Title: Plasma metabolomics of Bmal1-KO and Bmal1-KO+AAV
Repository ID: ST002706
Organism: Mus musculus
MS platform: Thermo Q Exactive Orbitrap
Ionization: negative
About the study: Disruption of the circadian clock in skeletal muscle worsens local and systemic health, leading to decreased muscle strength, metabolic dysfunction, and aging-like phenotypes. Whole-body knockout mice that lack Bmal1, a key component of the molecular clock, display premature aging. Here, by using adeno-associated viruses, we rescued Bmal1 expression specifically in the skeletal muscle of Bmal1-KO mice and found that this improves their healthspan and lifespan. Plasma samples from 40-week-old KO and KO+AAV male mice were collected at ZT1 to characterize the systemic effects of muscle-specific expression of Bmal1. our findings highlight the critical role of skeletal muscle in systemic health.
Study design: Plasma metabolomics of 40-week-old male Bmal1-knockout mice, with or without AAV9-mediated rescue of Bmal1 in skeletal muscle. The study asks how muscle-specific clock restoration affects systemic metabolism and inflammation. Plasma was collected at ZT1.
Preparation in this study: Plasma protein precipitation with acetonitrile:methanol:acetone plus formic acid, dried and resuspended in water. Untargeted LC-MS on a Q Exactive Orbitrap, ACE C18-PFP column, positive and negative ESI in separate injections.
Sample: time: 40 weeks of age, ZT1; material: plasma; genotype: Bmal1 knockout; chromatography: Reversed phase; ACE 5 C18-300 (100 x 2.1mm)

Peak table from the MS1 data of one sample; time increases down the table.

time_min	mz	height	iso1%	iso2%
9.59	159.056	1.1e5	11	-
9.61	157.012	3.8e5	5	-
9.61	612.330	6.3e5	68	-
9.61	237.124	3.3e5	12	-
9.61	407.207	9.7e4	25	-
9.62	248.960	2.9e5	-	-
9.62	178.051	9.4e4	-	-
9.62	226.966	7.7e4	-	-
9.63	173.082	1.7e5	10	-
9.64	214.145	3.1e5	13	-
9.64	275.096	1.2e5	13	-
9.64	269.102	9.6e4	15	-
9.66	273.170	7.7e4	15	-
9.68	160.842	9.5e4	-	-
9.68	162.839	9.2e4	-	-
9.69	227.092	4.1e5	12	-
9.69	409.223	3.1e5	26	-
9.69	102.956	2.1e5	-	-
9.69	104.954	7.7e4	-	-
9.70	395.243	4.8e5	24	4
9.70	160.040	2.7e5	-	-
9.70	189.113	2.4e5	9	-
9.70	363.178	1.3e5	20	-
9.70	182.988	1.0e5	-	-
9.71	167.035	5.5e5	10	2
9.72	240.033	3.1e5	12	3
9.72	512.268	1.7e5	32	10
9.72	157.087	2.4e5	-	-
9.73	230.082	1.4e5	19	-
9.73	258.077	1.3e5	18	-
9.74	319.049	2.5e5	16	5
9.74	173.118	1.4e5	10	-
9.75	335.171	8.8e4	17	-
9.75	189.017	2.5e5	9	-
9.76	243.123	9.5e4	-	-
9.76	199.097	3.7e5	11	1
9.76	329.103	3.4e5	20	3
9.76	285.113	8.2e4	18	-
9.78	208.101	1.2e5	8	-
9.79	266.101	1.2e5	13	-
